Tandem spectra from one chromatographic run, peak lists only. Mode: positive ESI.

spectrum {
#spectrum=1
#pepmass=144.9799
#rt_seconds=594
(102.0604 | 6)
(121.9340 | 12)
(121.9636 | 100)
(122.0130 | 6)
(122.9645 | 7)
(123.9499 | 5)
(131.9575 | 14)
(133.9507 | 6)
(144.9814 | 15)
}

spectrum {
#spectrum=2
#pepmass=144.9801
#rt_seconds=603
(103.9535 | 7)
(121.9633 | 100)
(131.9575 | 12)
(133.9603 | 14)
(142.9593 | 6)
(144.9814 | 45)
}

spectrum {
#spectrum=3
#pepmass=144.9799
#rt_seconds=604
(80.9385 | 3)
(85.0361 | 5)
(103.9576 | 3)
(110.9574 | 2)
(121.9637 | 100)
(122.9701 | 4)
(123.9616 | 12)
(131.9579 | 14)
(144.9781 | 20)
}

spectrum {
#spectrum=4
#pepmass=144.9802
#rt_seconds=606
(85.0388 | 6)
(109.0338 | 3)
(121.9635 | 100)
(122.9645 | 8)
(123.9236 | 3)
(131.9626 | 23)
(138.9853 | 6)
(144.9767 | 53)
}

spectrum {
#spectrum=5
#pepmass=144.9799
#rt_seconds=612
(120.9748 | 5)
(121.9639 | 100)
(123.9644 | 4)
(131.9367 | 5)
(131.9597 | 47)
(133.9576 | 8)
(144.9834 | 23)
}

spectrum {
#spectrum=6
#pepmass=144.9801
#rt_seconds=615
(85.0404 | 2)
(114.9548 | 2)
(119.9717 | 2)
(121.9649 | 100)
(123.9587 | 6)
(131.0587 | 2)
(131.9610 | 18)
(144.9811 | 31)
}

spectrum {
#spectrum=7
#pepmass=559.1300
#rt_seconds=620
(175.0254 | 2)
(225.0356 | 5)
(225.0619 | 3)
(243.8473 | 2)
(248.9779 | 2)
(286.0071 | 3)
(301.0572 | 3)
(343.2285 | 2)
(368.0491 | 3)
(373.0881 | 5)
(376.0830 | 3)
(389.9546 | 2)
(391.1646 | 2)
(428.0740 | 2)
(439.7408 | 2)
(514.9907 | 2)
(529.3615 | 3)
(559.1298 | 100)
}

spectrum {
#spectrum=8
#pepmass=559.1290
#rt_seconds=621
(223.0626 | 3)
(225.0653 | 3)
(226.0637 | 2)
(229.0246 | 3)
(231.9473 | 2)
(272.9814 | 3)
(300.0596 | 2)
(319.1607 | 3)
(356.0684 | 2)
(372.1052 | 4)
(373.0980 | 4)
(376.1077 | 3)
(442.2221 | 2)
(471.8488 | 2)
(488.1599 | 2)
(494.5393 | 3)
(548.3850 | 2)
(559.1317 | 100)
}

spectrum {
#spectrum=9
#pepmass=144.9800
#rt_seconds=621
(103.9504 | 4)
(121.9640 | 100)
(122.9682 | 3)
(131.9599 | 13)
(144.9809 | 19)
}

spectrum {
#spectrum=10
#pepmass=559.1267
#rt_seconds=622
(97.1004 | 5)
(193.9967 | 7)
(225.0429 | 4)
(311.1866 | 5)
(345.8479 | 7)
(359.9444 | 4)
(370.9087 | 7)
(373.0949 | 5)
(374.1031 | 10)
(379.9518 | 6)
(382.0821 | 6)
(426.0234 | 5)
(432.3577 | 4)
(478.9816 | 8)
(511.0221 | 7)
(538.8506 | 7)
(557.4471 | 6)
(559.1259 | 100)
}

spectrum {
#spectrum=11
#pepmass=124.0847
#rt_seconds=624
(83.0596 | 6)
(107.0584 | 8)
(115.9598 | 7)
(124.0858 | 100)
}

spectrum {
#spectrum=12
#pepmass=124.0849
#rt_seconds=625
(107.0626 | 6)
(110.9332 | 4)
(115.9600 | 5)
(124.0848 | 100)
}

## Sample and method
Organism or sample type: Citrus sinensis
Mass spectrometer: maXis 4G
Material: leaf
Extract: ethanol
Strain: Valencia orange
Project: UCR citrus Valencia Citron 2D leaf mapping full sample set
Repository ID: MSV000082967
